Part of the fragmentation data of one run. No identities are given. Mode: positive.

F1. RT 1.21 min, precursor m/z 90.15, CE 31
strong (>30%): 61.77 72.12
medium (5-30%): 73.13

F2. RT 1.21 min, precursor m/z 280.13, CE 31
strong (>30%): 262.13
weak (<5%): 221.31

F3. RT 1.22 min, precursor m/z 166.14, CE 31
strong (>30%): 148.97
medium (5-30%): 124.06
weak (<5%): 120.18 123.19 138.15 150.12 166.06

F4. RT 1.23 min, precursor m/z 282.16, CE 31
strong (>30%): 150.08
weak (<5%): 263.15

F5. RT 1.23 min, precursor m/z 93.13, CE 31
strong (>30%): 75.03
medium (5-30%): 57.15

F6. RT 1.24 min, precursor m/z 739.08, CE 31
strong (>30%): 324.85 427.53 486.53 576.36 577.23 592.67 655.59 721.12
medium (5-30%): 366.22 574.35 647.39 654.52 664.77 701.44 720.36

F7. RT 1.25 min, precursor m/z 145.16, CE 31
strong (>30%): 85.16 127.07
medium (5-30%): 84.34 86.12 103.09

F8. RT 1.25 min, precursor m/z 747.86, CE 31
strong (>30%): 376.84 589.80 729.36
medium (5-30%): 458.14 584.88 616.14

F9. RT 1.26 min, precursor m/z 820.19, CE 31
strong (>30%): 324.96 461.83 660.11 729.84 770.11
medium (5-30%): 368.97 485.52 543.74 558.45 566.30 648.15 666.10 673.38 696.62 737.36 738.94

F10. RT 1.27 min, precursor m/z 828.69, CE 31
strong (>30%): 324.95 486.68 648.61 810.62
medium (5-30%): 456.70 511.07 516.35 556.99 612.66 624.01 647.57 744.11 746.35 753.87 756.47 819.95
weak (<5%): 665.60

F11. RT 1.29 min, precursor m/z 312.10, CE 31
strong (>30%): 294.14
medium (5-30%): 276.12

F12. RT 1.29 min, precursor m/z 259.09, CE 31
strong (>30%): 127.04 130.12
medium (5-30%): 110.06 241.06 242.16
weak (<5%): 169.05 205.09 223.12

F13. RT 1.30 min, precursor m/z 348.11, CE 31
strong (>30%): 136.05
medium (5-30%): 119.12 137.14 330.05
weak (<5%): 331.09

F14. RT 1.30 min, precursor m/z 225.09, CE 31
strong (>30%): 208.07

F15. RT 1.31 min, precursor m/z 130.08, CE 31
strong (>30%): 84.07

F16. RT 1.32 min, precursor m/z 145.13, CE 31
strong (>30%): 85.11 127.13
medium (5-30%): 86.17
weak (<5%): 103.17

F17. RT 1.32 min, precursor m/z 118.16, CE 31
strong (>30%): 72.12
weak (<5%): 100.07

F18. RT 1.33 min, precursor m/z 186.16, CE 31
strong (>30%): 169.13
medium (5-30%): 140.15 168.35

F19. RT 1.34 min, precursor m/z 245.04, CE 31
strong (>30%): 113.06

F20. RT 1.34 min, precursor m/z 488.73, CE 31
strong (>30%): 164.06 245.07 326.19
medium (5-30%): 165.11 244.47 327.22 459.67 469.47 470.12 471.12
weak (<5%): 149.23 385.78 428.00 453.27 479.88 480.99

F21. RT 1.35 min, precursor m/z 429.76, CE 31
strong (>30%): 341.08
medium (5-30%): 162.13 294.22 342.06 353.14 370.24 371.18 412.12 413.18
weak (<5%): 185.88 297.12 354.22 385.16 402.51

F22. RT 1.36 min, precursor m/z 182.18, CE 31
strong (>30%): 164.97
medium (5-30%): 136.18 163.06
weak (<5%): 134.14 138.18

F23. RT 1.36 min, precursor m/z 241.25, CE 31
strong (>30%): 128.14 196.11
medium (5-30%): 84.11 144.14 197.13 213.13 241.19
weak (<5%): 168.15

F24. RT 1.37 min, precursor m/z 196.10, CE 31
strong (>30%): 178.00
medium (5-30%): 164.05 179.11 196.07

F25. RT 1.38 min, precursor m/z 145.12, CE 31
strong (>30%): 85.12 127.05
medium (5-30%): 86.11
weak (<5%): 103.14

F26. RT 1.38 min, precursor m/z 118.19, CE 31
strong (>30%): 72.11 100.10

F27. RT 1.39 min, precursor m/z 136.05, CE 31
strong (>30%): 119.00
weak (<5%): 107.07

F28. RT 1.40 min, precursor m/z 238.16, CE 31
strong (>30%): 220.10
medium (5-30%): 192.11 194.07 221.13
weak (<5%): 178.10

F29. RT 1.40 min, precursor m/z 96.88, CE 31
strong (>30%): 69.11 79.26
medium (5-30%): 55.16

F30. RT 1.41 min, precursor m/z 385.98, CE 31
strong (>30%): 250.05
medium (5-30%): 134.08

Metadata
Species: Rattus norvegicus
Instrument: Thermo Q Exactive Orbitrap
Method: positive mode, reversed phase C18-PFP
Material: brain tissue
Run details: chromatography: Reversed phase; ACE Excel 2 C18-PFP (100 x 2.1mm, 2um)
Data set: Cocaine administration and withdrawal
Accession: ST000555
